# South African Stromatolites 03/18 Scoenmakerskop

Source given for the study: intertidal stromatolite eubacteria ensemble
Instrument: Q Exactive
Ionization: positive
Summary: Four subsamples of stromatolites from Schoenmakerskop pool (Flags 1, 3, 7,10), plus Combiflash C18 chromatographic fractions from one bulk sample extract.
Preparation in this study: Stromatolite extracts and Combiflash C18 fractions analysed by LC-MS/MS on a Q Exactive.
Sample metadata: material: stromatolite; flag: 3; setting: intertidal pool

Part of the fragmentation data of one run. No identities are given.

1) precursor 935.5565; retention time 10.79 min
main peaks [over 15%]: 251.154 296.152 615.245 657.256 893.538 935.554
other peaks [up to 15%]: 78.077 295.144 409.101 449.139 527.228 555.222 583.227 587.250 597.233 599.214 621.231 639.246 859.595

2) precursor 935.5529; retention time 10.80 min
main peaks [over 15%]: 527.233 615.246 657.258 893.541
other peaks [up to 15%]: 91.902 91.907 118.968 251.155 280.119 295.144 296.152 315.191 428.197 541.203 542.221 555.227 583.218 587.250 599.214 600.221 639.249 935.556

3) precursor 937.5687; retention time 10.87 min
main peaks [over 15%]: 529.247 617.261 895.558
other peaks [up to 15%]: 282.136 285.160 297.160 298.168 360.172 455.209 485.260 501.259 513.253 539.231 543.225 544.231 557.240 585.235 589.266 599.252 601.229 602.238 616.252 659.274 863.530 937.563

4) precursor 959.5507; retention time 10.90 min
main peaks [over 15%]: 545.217 599.251 605.238 649.228 681.254 959.551
other peaks [up to 15%]: 305.054 487.173 501.229 502.201 517.225 520.213 521.218 523.235 527.207 530.192 543.199 544.207 562.220 563.227 567.224 571.190 577.244 587.225 589.207 607.214 621.229 631.216

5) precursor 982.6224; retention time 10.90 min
main peaks [over 15%]: 307.109 617.262
other peaks [up to 15%]: 91.904 163.206 265.097 297.160 308.111 352.005 529.240 544.231 557.240 585.235 589.268 659.267 672.239 799.398 895.562 937.558 940.579

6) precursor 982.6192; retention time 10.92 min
main peaks [over 15%]: 617.262 895.553
other peaks [up to 15%]: 91.905 297.160 307.109 308.109 325.118 446.361 529.243 544.230 557.240 576.022 585.236 589.261 602.235 618.261 764.024 875.580 964.973

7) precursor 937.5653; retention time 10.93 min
main peaks [over 15%]: 617.261 895.558
other peaks [up to 15%]: 81.070 85.029 95.086 282.137 297.160 298.166 313.274 314.278 339.290 340.294 360.171 485.256 513.250 529.248 544.233 557.240 577.520 578.524 585.235 589.267 599.249 601.228 602.236 616.253 659.270 937.567

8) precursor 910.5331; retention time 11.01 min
main peaks [over 15%]: 313.274 499.200 551.501 632.249
other peaks [up to 15%]: 83.085 91.902 91.907 95.085 97.101 116.052 126.835 131.844 257.154 338.803 345.821 501.177 517.205 560.192 571.227 827.518

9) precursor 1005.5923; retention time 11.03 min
main peaks [over 15%]: 337.152 727.296 1005.594
other peaks [up to 15%]: 167.799 309.122 325.154 428.235 468.716 481.555 547.193 579.222 611.248 621.231 653.260 680.872 695.271

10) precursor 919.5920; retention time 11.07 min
main peaks [over 15%]: 581.277 609.272 640.290 641.299 919.593
other peaks [up to 15%]: 75.045 75.946 91.906 123.881 387.369 507.239 566.248 567.262 577.249 594.248 710.416 887.562

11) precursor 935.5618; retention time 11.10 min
main peaks [over 15%]: 283.145 309.124 327.134 625.231 657.255
other peaks [up to 15%]: 91.903 98.021 148.947 237.139 263.116 358.199 581.240 592.225 597.234 643.229 781.871 935.561

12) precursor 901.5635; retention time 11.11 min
main peaks [over 15%]: 515.247 531.241 559.235 563.266 591.262 623.299
other peaks [up to 15%]: 110.144 252.082 318.972 484.230 485.235 486.208 503.246 549.249 565.244 622.274 625.266 631.472

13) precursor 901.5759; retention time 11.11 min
main peaks [over 15%]: 485.234 515.246 531.240 559.237 563.266 591.261 623.297 901.571
other peaks [up to 15%]: 91.904 226.753 328.175 416.323 503.245 590.262 619.749 810.544 869.544

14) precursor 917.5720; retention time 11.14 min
main peaks [over 15%]: 465.228 503.245 521.256 551.264 552.267 565.244 579.261 639.283 917.580
other peaks [up to 15%]: 79.877 155.086 165.897 326.004 392.764 479.244 480.255 491.206 519.237 536.243 537.253 547.234 580.270 606.245 607.255 621.268 858.564 885.548

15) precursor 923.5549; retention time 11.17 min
main peaks [over 15%]: 537.226 645.272 923.564
other peaks [up to 15%]: 91.905 166.060 219.999 327.136 501.944 508.187 522.202 523.197 536.222 558.210 581.216 613.241

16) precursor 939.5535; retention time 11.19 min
main peaks [over 15%]: 552.208 556.197 569.206 629.229 661.255 803.564 939.556
other peaks [up to 15%]: 86.958 91.903 116.061 182.935 447.255 497.182 514.235 522.999 553.214 570.223 585.244 660.248

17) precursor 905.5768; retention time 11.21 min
main peaks [over 15%]: 567.261 626.275 627.283 905.577
other peaks [up to 15%]: 230.049 263.717 305.714 328.881 416.426 458.100 493.224 494.233 495.237 507.240 535.235 539.224 553.247 566.249 595.254 609.272 837.363 903.496

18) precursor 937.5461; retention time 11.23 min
main peaks [over 15%]: 551.206 627.226 659.248 937.542
other peaks [up to 15%]: 81.896 96.077 253.133 313.274 314.277 340.293 523.212 578.523 581.236 595.193 623.254 641.256

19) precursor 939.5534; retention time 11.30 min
main peaks [over 15%]: 556.197 629.229 661.262 871.611 939.549
other peaks [up to 15%]: 91.903 178.920 211.845 271.179 298.997 447.255 491.245 497.176 514.230 552.210 553.216 567.235 569.210 570.224 585.247 587.222 597.219 660.255 784.849 803.568

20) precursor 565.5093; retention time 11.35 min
main peaks [over 15%]: 282.280 310.311 565.516
other peaks [up to 15%]: 91.906 119.086 170.003 281.296 299.307 309.326 327.337 352.270 424.798 537.699 547.534

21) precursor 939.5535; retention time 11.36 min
main peaks [over 15%]: 497.183 556.196 629.228 939.555
other peaks [up to 15%]: 79.063 91.907 192.004 447.251 509.225 514.235 553.221 555.188 567.246 569.205 570.225 574.196 585.252 597.202 661.260 871.614 896.575

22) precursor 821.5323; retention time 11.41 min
main peaks [over 15%]: 753.549
other peaks [up to 15%]: 91.903 104.088 161.930 237.150 239.111 321.101 538.302 539.309 789.093 803.612

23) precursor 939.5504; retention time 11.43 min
main peaks [over 15%]: 497.184 556.196 629.228
other peaks [up to 15%]: 104.965 113.895 168.861 387.843 407.927 514.231 524.238 567.240 569.205 574.207 587.215 661.257 883.366 901.288 939.562

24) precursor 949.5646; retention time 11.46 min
main peaks [over 15%]: 545.224 583.260 653.261 671.271
other peaks [up to 15%]: 91.905 168.005 249.037 523.222 577.253 584.259 593.240 595.213 621.233 639.262 889.572 913.891 931.554 949.572

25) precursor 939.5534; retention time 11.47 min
main peaks [over 15%]: 497.182 556.196 629.231 939.557
other peaks [up to 15%]: 91.905 328.290 404.197 405.199 406.206 447.255 493.216 494.220 503.244 509.232 514.233 535.208 553.222 567.235 569.209 570.224 574.209 585.252 597.206 628.247 643.205 661.261 724.706 846.342

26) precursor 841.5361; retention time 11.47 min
main peaks [over 15%]: 559.286 841.542
other peaks [up to 15%]: 104.992 116.992 125.864 160.982 202.992 221.005 279.046 327.228 383.252 411.844 466.518 523.306 541.277

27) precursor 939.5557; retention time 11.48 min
main peaks [over 15%]: 556.196 629.233 939.562
other peaks [up to 15%]: 91.903 405.202 447.254 491.245 493.216 497.182 503.242 509.230 514.235 524.166 525.227 535.214 541.257 553.224 567.239 569.207 570.223 573.247 574.209 585.249 587.217 597.207 611.234 643.205 661.260

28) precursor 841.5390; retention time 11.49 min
main peaks [over 15%]: 559.287 841.540
other peaks [up to 15%]: 91.904 104.993 110.856 160.983 279.046 327.227 383.260 497.285 505.557 769.241

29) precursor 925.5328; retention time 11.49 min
main peaks [over 15%]: 525.213 526.216 527.203 543.225 544.227 556.191 560.227 571.232 587.214 588.220 629.224 647.233
other peaks [up to 15%]: 91.057 91.904 443.207 487.196 516.238 528.206 541.210 542.215 555.191 559.220 601.230 602.237 603.250 615.218 646.231 925.535

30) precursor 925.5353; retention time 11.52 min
main peaks [over 15%]: 525.215 526.216 543.225 544.228 556.197 560.224 571.232 587.217 588.219 629.222 646.232 647.234 925.542
other peaks [up to 15%]: 91.903 144.174 171.201 302.006 330.062 404.246 513.182 516.242 527.204 542.210 601.226 619.953
